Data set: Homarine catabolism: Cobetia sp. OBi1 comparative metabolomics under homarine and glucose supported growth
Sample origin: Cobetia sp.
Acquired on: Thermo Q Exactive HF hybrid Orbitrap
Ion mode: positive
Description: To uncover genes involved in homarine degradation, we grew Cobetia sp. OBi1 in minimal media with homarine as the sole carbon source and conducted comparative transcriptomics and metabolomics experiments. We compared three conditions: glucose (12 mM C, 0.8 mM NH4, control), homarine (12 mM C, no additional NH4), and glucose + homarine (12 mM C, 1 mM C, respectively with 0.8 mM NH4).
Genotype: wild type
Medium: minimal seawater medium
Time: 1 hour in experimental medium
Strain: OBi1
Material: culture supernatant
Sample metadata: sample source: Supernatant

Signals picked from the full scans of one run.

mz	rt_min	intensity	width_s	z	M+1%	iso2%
125.038	21.05	1.7e5	43	-	-	-
64.017	21.11	2.2e5	39	-	-	-
60.058	21.11	2.1e5	61	-	-	-
64.017	21.16	2.1e5	6	-	-	-
100.088	21.16	1.7e5	5	-	-	-
128.954	21.22	6.9e5	381	-	-	-
64.017	21.25	2.1e5	5	-	-	-
100.088	21.30	1.8e5	14	-	-	-
64.017	21.43	1.9e5	13	-	-	-
166.065	21.44	1.7e5	471	-	-	-
139.018	21.49	1.4e6	471	-	-	-
123.041	21.54	1.2e6	470	-	-	-
125.038	21.54	1.8e5	37	-	-	-
100.076	21.60	1.8e5	13	1	6	-
100.088	21.60	1.7e5	13	-	-	-
74.061	21.66	1.7e5	20	-	-	-
64.017	21.69	2.2e5	25	-	-	-
164.067	21.74	1.1e6	471	-	-	-
137.984	21.74	2.0e5	145	-	-	-
202.922	21.74	1.7e5	197	-	-	-
180.045	21.76	4.1e5	470	1	8	-
62.983	21.79	1.7e5	35	-	-	-
186.944	21.90	1.9e5	286	-	-	-
143.040	21.91	3.5e5	281	-	-	-
141.051	21.91	2.7e5	393	-	-	-
122.007	21.91	1.8e5	58	-	-	-
98.072	21.97	4.5e7	4	-	-	-
